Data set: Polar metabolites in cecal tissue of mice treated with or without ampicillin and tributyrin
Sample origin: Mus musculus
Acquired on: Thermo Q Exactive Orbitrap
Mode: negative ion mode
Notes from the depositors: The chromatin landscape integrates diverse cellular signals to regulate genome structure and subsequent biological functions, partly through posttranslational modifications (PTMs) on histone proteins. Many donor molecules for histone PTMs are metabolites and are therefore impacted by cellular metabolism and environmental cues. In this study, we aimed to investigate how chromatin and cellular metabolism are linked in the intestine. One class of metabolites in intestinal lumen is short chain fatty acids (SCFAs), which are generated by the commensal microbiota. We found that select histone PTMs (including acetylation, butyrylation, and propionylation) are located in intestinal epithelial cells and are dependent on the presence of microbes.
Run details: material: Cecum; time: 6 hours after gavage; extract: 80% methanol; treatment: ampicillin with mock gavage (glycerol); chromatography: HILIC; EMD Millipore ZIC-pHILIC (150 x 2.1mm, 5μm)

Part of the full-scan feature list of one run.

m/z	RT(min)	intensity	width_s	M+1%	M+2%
149.083	4.42	4.4e4	7	-	-
204.089	4.42	4.4e4	7	-	-
222.897	4.42	4.1e4	11	-	-
214.073	4.42	3.8e4	9	-	-
93.046	4.42	3.8e4	11	-	-
108.033	4.42	3.6e4	13	-	-
229.108	4.42	3.5e4	13	-	-
831.503	4.43	2.8e5	39	-	-
864.568	4.43	1.6e5	44	30	-
806.498	4.43	9.7e4	33	-	-
72.996	4.45	2.5e5	9	-	-
172.063	4.45	2.1e5	9	-	-
61.008	4.45	1.2e5	7	-	-
160.063	4.45	1.0e5	9	-	-
200.094	4.45	9.4e4	9	-	-
148.063	4.45	9.2e4	9	-	-
135.031	4.45	8.9e4	15	-	-
215.092	4.45	8.8e4	20	-	-
150.031	4.45	8.2e4	22	-	-
146.036	4.45	7.9e4	11	-	-
120.020	4.45	7.8e4	17	-	-
79.030	4.45	6.9e4	13	-	-
188.094	4.45	6.8e4	9	-	-
210.078	4.45	6.6e4	11	-	-
156.057	4.45	5.9e4	7	-	-
147.031	4.45	5.7e4	7	-	-
151.062	4.45	5.3e4	7	-	-
122.000	4.45	4.9e4	62	-	-
199.074	4.45	4.7e4	15	-	-
224.894	4.45	4.5e4	11	-	-
169.052	4.45	4.4e4	7	-	-
164.083	4.45	4.2e4	17	-	-
227.105	4.45	4.1e4	7	-	-
196.063	4.45	3.6e4	7	-	-
141.067	4.45	3.5e4	22	-	-
72.009	4.45	3.4e4	48	-	-
77.015	4.45	3.4e4	11	-	-
203.094	4.45	3.4e4	7	-	-
808.511	4.46	2.6e5	37	-	-
114.020	4.49	1.4e5	57	-	-
97.004	4.49	1.3e5	24	-	-
164.047	4.49	7.6e4	20	-	-
349.060	4.49	4.3e4	15	-	-
165.041	4.49	4.2e4	18	-	-
177.042	4.49	4.0e4	9	-	-
123.031	4.49	3.8e4	18	-	-
109.004	4.49	3.7e4	46	-	-
124.999	4.49	3.3e4	24	-	-
849.548	4.49	4.6e4	46	-	-
127.113	4.52	6.0e4	13	-	-
807.503	4.52	2.8e5	37	-	-
805.488	4.52	5.2e4	31	-	-
814.558	4.55	1.3e5	49	-	-
145.087	4.58	2.0e5	13	-	-
60.977	4.58	1.3e5	22	-	-
239.140	4.61	1.1e5	365	-	-
93.009	4.61	9.1e4	11	-	-
209.990	4.61	5.8e4	11	-	-
124.007	4.61	3.8e4	26	-	-
155.071	4.61	3.6e4	15	-	-
843.558	4.61	1.1e5	35	-	-
871.591	4.61	6.9e4	31	47	24
510.289	4.61	4.0e4	20	-	-
173.987	4.64	3.0e5	11	-	-
79.957	4.64	6.5e4	9	-	-
115.004	4.64	4.0e4	29	-	-
784.514	4.64	2.3e5	38	-	-
593.371	4.64	1.3e5	22	51	-
791.552	4.64	1.0e5	42	-	-
822.577	4.64	9.5e4	112	-	-
782.498	4.64	6.3e4	28	62	-
849.605	4.64	5.6e4	108	-	-
759.502	4.64	5.5e4	22	-	-
605.024	4.64	3.8e4	11	-	-
579.355	4.64	3.6e4	13	-	-
135.945	4.67	1.8e5	46	-	-
592.363	4.67	1.1e5	27	68	-
842.592	4.67	7.1e4	49	-	-
258.117	4.70	1.2e5	24	-	-
275.023	4.70	4.6e4	9	-	-
282.252	4.70	3.5e4	59	-	-
137.967	4.70	3.5e4	9	-	-
519.144	4.70	2.4e5	13	29	-
847.590	4.70	1.8e5	116	-	-
870.588	4.70	1.6e5	112	-	-
594.377	4.70	1.0e5	20	-	-
546.393	4.70	8.2e4	15	-	-
596.392	4.70	6.6e4	25	-	-
468.333	4.70	5.2e4	9	-	-
470.348	4.70	4.4e4	18	-	-
598.374	4.70	4.0e4	9	-	-
758.570	4.70	3.8e4	108	-	-
280.122	4.73	2.2e5	13	13	-
159.103	4.73	6.8e4	11	-	-
137.940	4.73	6.6e4	38	-	-
149.010	4.73	4.0e4	9	-	-
730.376	4.74	1.8e5	7	39	-
451.090	4.74	9.3e4	31	-	-
816.575	4.74	7.5e4	57	-	-
603.354	4.74	7.0e4	16	-	-
515.123	4.74	6.7e4	11	-	-
329.190	4.76	8.4e4	7	-	-
61.008	4.76	5.0e4	5	-	-
232.065	4.76	3.8e4	9	-	-
204.124	4.76	3.4e4	11	-	-
463.283	4.77	3.6e5	9	-	-
496.273	4.77	3.0e5	11	-	-
577.374	4.77	2.6e5	13	37	-
604.325	4.77	2.1e5	11	43	-
522.356	4.77	2.0e5	14	41	-
438.271	4.77	1.9e5	6	38	-
702.345	4.77	1.4e5	9	-	-
612.331	4.77	1.3e5	9	-	-
590.346	4.77	1.1e5	9	-	-
518.362	4.77	1.1e5	13	-	-
628.325	4.77	1.0e5	7	-	-
492.309	4.77	9.8e4	14	-	-
459.251	4.77	9.1e4	7	-	-
444.333	4.77	7.6e4	13	-	-
461.267	4.77	7.3e4	13	-	-
715.230	4.77	7.2e4	11	-	-
520.340	4.77	5.3e4	5	-	-
154.087	4.79	3.3e5	9	-	-
171.067	4.79	2.6e5	9	-	-
136.052	4.79	2.5e5	18	-	-
107.025	4.79	2.2e5	24	-	-
122.036	4.79	2.0e5	25	-	-
279.614	4.79	2.0e5	9	-	-
96.009	4.79	1.4e5	199	-	-
162.903	4.79	1.2e5	5	-	-
162.078	4.79	1.2e5	7	-	-
93.010	4.79	9.7e4	9	-	-
234.080	4.79	9.4e4	7	-	-
213.089	4.79	9.4e4	7	-	-
243.044	4.79	9.2e4	5	-	-
204.981	4.79	9.1e4	7	-	-
225.089	4.79	8.8e4	7	-	-
175.097	4.79	8.7e4	7	-	-
302.599	4.79	8.1e4	7	-	-
79.957	4.79	8.1e4	5	-	-
202.073	4.79	7.9e4	7	-	-
190.073	4.79	7.4e4	7	-	-
148.063	4.79	7.0e4	5	-	-
211.054	4.79	7.0e4	9	-	-
160.052	4.79	6.4e4	7	-	-
127.001	4.79	6.2e4	9	-	-
216.089	4.79	6.2e4	5	-	-
212.094	4.79	5.9e4	7	-	-
188.094	4.79	5.1e4	5	-	-
238.108	4.79	4.6e4	35	-	-
218.049	4.79	3.8e4	18	-	-
127.076	4.79	3.8e4	22	-	-
117.020	4.79	3.8e4	16	-	-
109.052	4.79	3.7e4	7	-	-
526.315	4.80	2.6e5	9	37	-
570.341	4.80	2.2e5	11	25	-
524.334	4.80	1.9e5	9	-	-
482.120	4.80	1.7e5	16	-	-
678.398	4.80	1.7e5	7	-	-
593.406	4.80	1.5e5	11	38	-
468.249	4.80	1.3e5	11	-	-
552.367	4.80	1.2e5	9	-	-
586.316	4.80	1.1e5	7	-	-
562.315	4.80	1.1e5	9	-	-
607.421	4.80	9.9e4	13	-	-
582.375	4.80	8.4e4	11	-	-
591.352	4.80	8.3e4	11	-	-
578.309	4.80	6.2e4	11	-	-
489.134	4.80	5.9e4	7	-	-
505.129	4.80	5.1e4	9	-	-
605.406	4.80	4.7e4	13	-	-
725.387	4.80	4.4e4	7	-	-
241.072	4.82	3.7e5	9	22	-
249.078	4.82	3.3e5	11	28	-
207.060	4.82	3.2e5	7	10	-
173.009	4.82	3.1e5	7	-	-
216.070	4.82	2.7e5	7	21	-
137.028	4.82	2.6e5	5	-	-
201.077	4.82	1.8e5	7	-	-
164.035	4.82	1.8e5	5	-	-
329.233	4.82	1.7e5	9	18	-
133.992	4.82	1.7e5	7	-	-
110.025	4.82	1.7e5	7	-	-
311.223	4.82	1.7e5	9	-	-
151.040	4.82	1.6e5	9	-	-
375.184	4.82	1.5e5	9	-	-
157.087	4.82	1.4e5	11	-	-
173.045	4.82	1.4e5	9	-	-
228.160	4.82	1.4e5	7	-	-
409.236	4.82	1.4e5	11	-	-
171.103	4.82	1.4e5	36	-	-
61.009	4.82	1.2e5	9	-	-
255.133	4.82	1.1e5	7	-	-
262.096	4.82	1.0e5	7	-	-
185.082	4.82	9.0e4	13	-	-
164.900	4.82	8.9e4	7	-	-
304.112	4.82	8.5e4	7	-	-
208.986	4.82	8.1e4	9	-	-
286.622	4.82	7.7e4	9	-	-
187.098	4.82	7.2e4	9	-	-
139.076	4.82	7.2e4	7	-	-
199.098	4.82	6.8e4	7	-	-
331.249	4.82	6.6e4	7	-	-
125.061	4.82	6.3e4	7	-	-
289.129	4.82	6.0e4	9	-	-
199.061	4.82	5.9e4	9	-	-
227.092	4.82	5.9e4	9	-	-
152.072	4.82	5.7e4	11	-	-
245.103	4.82	5.7e4	7	-	-
203.093	4.82	5.7e4	9	-	-
158.064	4.82	5.7e4	18	-	-
213.077	4.82	5.6e4	11	-	-
327.217	4.82	5.5e4	7	-	-
197.082	4.82	5.4e4	5	-	-
234.064	4.82	5.3e4	7	-	-
203.129	4.82	5.2e4	9	-	-
80.965	4.82	4.9e4	25	-	-
353.233	4.82	4.8e4	9	-	-
97.030	4.82	4.7e4	27	-	-
170.082	4.82	4.6e4	7	-	-
217.108	4.82	4.2e4	11	-	-
127.040	4.82	4.0e4	18	-	-
259.119	4.82	3.9e4	11	-	-
147.030	4.82	3.9e4	7	-	-
186.113	4.82	3.8e4	16	-	-
141.056	4.82	3.8e4	9	-	-
460.283	4.82	3.6e5	7	33	-
526.351	4.82	3.6e5	9	33	-
506.325	4.82	3.5e5	7	19	-
570.310	4.82	3.5e5	9	35	-
512.298	4.82	3.4e5	9	-	-
504.310	4.82	3.3e5	7	24	-
461.249	4.82	2.6e5	7	47	-
450.298	4.82	2.5e5	9	25	-
607.349	4.82	1.6e5	13	50	-
609.365	4.82	1.3e5	9	-	-
633.401	4.82	1.2e5	11	-	-
697.357	4.82	1.2e5	9	-	-
490.330	4.82	1.2e5	9	-	-
621.364	4.82	1.1e5	7	61	-
552.309	4.82	1.1e5	11	-	-
822.529	4.82	1.1e5	9	-	-
610.369	4.82	9.9e4	11	48	-
542.311	4.82	9.0e4	9	-	-
495.747	4.82	8.9e4	7	-	-
794.500	4.82	8.8e4	9	-	-
471.311	4.82	8.1e4	5	-	-
445.296	4.82	7.7e4	9	-	-
623.378	4.82	7.4e4	7	-	-
635.380	4.82	7.2e4	11	-	-
488.314	4.82	7.0e4	7	-	-
572.325	4.82	6.8e4	11	-	-
503.338	4.82	6.8e4	11	-	-
534.356	4.82	6.8e4	13	-	-
820.514	4.82	6.3e4	11	-	-
779.466	4.82	5.5e4	7	-	-
460.328	4.82	5.2e4	13	-	-
552.330	4.82	5.0e4	13	-	-
647.321	4.82	4.8e4	7	-	-
487.306	4.82	4.5e4	9	-	-
623.344	4.82	4.2e4	7	-	-
473.328	4.82	4.1e4	7	-	-
436.283	4.85	3.6e5	11	18	-
348.102	4.85	3.5e5	9	18	-
202.108	4.85	2.6e5	9	-	-
72.996	4.85	2.1e5	16	-	-
83.014	4.85	2.1e5	7	-	-
115.040	4.85	2.1e5	33	-	-
57.034	4.85	1.9e5	7	-	-
200.078	4.85	1.9e5	7	-	-
364.997	4.85	1.2e5	7	-	-
143.071	4.85	1.2e5	11	-	-
189.113	4.85	1.2e5	7	-	-
401.164	4.85	1.1e5	9	-	-
349.002	4.85	1.1e5	9	-	-
391.285	4.85	1.1e5	9	-	-
172.098	4.85	8.7e4	7	-	-
113.036	4.85	8.7e4	20	-	-
113.061	4.85	8.5e4	7	-	-
343.212	4.85	7.6e4	9	-	-
173.118	4.85	7.1e4	9	-	-
348.148	4.85	6.2e4	7	-	-
165.019	4.85	5.6e4	97	-	-
328.162	4.85	5.2e4	11	-	-
192.981	4.85	5.2e4	11	-	-
368.148	4.85	4.9e4	7	-	-
169.087	4.85	4.5e4	9	-	-
285.126	4.85	4.1e4	9	-	-
206.082	4.85	3.3e4	14	-	-
466.294	4.85	3.3e5	9	20	-
621.305	4.85	2.8e5	11	41	-
643.289	4.85	2.7e5	11	25	25
645.495	4.85	2.0e5	11	50	-
474.262	4.85	1.8e5	9	-	-
511.183	4.85	1.5e5	9	-	-
751.434	4.85	1.4e5	7	-	-
785.517	4.85	1.4e5	38	-	-
595.385	4.85	1.3e5	13	-	-
664.419	4.85	1.0e5	7	-	-
447.311	4.85	9.6e4	9	-	-
520.377	4.85	8.0e4	9	-	-
815.563	4.85	6.8e4	46	-	-
488.247	4.85	6.2e4	7	-	-
636.387	4.85	5.9e4	9	-	-
782.499	4.85	5.7e4	11	-	-
679.402	4.85	5.3e4	7	-	-
594.342	4.85	4.6e4	9	-	-
342.088	4.88	2.9e5	9	12	-
135.045	4.88	1.1e5	11	-	-
236.093	4.88	7.9e4	9	-	-
135.051	4.88	6.1e4	9	-	-
97.066	4.88	4.8e4	9	-	-
813.548	4.88	2.9e5	46	-	-
496.304	4.88	2.8e5	11	-	-
758.498	4.88	1.5e5	33	39	-
513.289	4.88	1.5e5	11	-	-
494.362	4.88	1.2e5	14	-	-
809.517	4.88	7.9e4	11	-	-
744.519	4.88	7.5e4	38	-	-
606.377	4.88	5.9e4	7	-	-
578.347	4.88	5.2e4	11	-	-
645.451	4.88	4.9e4	43	-	-
650.368	4.88	4.5e4	5	-	-
777.548	4.88	4.1e4	54	-	-
457.236	4.88	4.0e4	24	-	-
114.056	4.91	9.4e4	328	-	-
214.145	4.91	7.1e4	13	-	-
257.078	4.91	4.3e4	5	-	-
561.251	4.91	2.2e5	26	44	-
864.573	4.91	5.5e4	11	-	-
698.486	4.91	5.3e4	54	-	-
764.564	4.91	5.3e4	37	-	-
468.273	4.91	5.2e4	9	-	-
608.393	4.91	4.1e4	18	-	-
775.533	4.91	3.9e4	7	-	-
657.487	4.91	3.6e4	35	-	-
669.451	4.91	3.5e4	24	-	-
801.549	4.91	3.3e4	41	-	-
287.088	4.94	1.7e5	13	-	-
60.978	4.94	8.1e4	9	-	-
197.057	4.94	4.2e4	7	-	-
580.361	4.94	5.7e4	15	32	-
701.535	4.94	4.9e4	67	-	-
727.550	4.94	3.6e4	80	-	-
91.030	4.97	3.7e5	15	7	-
241.083	4.97	2.2e5	15	14	-
122.036	4.97	1.3e5	7	-	-
163.025	4.97	9.4e4	11	-	-
277.060	4.97	4.8e4	13	-	-
133.041	4.97	4.3e4	13	-	-
855.595	4.97	6.1e4	65	-	-
674.485	4.97	5.2e4	52	-	-
824.545	4.97	4.3e4	54	-	-
136.052	5.00	1.7e5	13	-	-
134.895	5.00	5.5e4	30	-	-
822.577	5.01	4.1e4	65	24	-
61.008	5.03	1.3e5	11	-	-
741.527	5.04	4.4e4	67	-	-
871.592	5.04	4.1e4	74	-	-
833.609	5.04	3.7e4	84	-	-
60.977	5.06	1.5e5	31	-	-
114.936	5.06	1.2e5	15	-	-
93.009	5.06	7.4e4	7	-	-
152.046	5.06	4.1e4	31	-	-
60.962	5.06	3.7e4	17	-	-
845.575	5.07	6.3e4	52	-	-
60.931	5.09	3.8e4	9	-	-
848.600	5.10	5.7e4	72	-	-
775.548	5.10	3.8e4	63	-	-
61.024	5.12	3.7e4	11	-	-
171.139	5.12	3.7e4	88	-	-
765.527	5.16	4.6e4	67	-	-
93.009	5.19	8.8e4	7	-	-
148.063	5.19	5.0e4	9	-	-
404.310	5.19	3.4e4	26	-	-
773.532	5.19	3.8e4	72	-	-
61.008	5.22	1.4e5	9	-	-
852.576	5.22	5.7e4	67	-	-
72.997	5.25	1.8e5	26	-	-
114.936	5.25	1.3e5	13	-	-
328.162	5.25	6.9e4	26	42	-
60.931	5.25	4.5e4	7	-	-
99.020	5.28	2.6e5	43	-	-
66.010	5.28	2.0e5	22	-	-
69.009	5.28	1.7e5	21	-	-
114.020	5.28	1.4e5	69	-	-
59.985	5.28	1.2e5	28	-	-
93.009	5.28	1.1e5	6	-	-
100.999	5.28	4.3e4	6	-	-
80.025	5.28	4.2e4	21	-	-
76.988	5.28	4.0e4	11	-	-
635.136	5.35	3.4e4	22	-	-
60.978	5.37	1.3e5	7	-	-
143.035	5.37	1.1e5	13	-	-
432.981	5.37	6.6e4	22	-	-
99.045	5.37	3.8e4	17	-	-
203.112	5.37	3.6e4	15	-	-
483.151	5.41	1.4e5	28	29	-
461.997	5.41	1.3e5	24	-	-
744.117	5.41	1.2e5	19	35	94
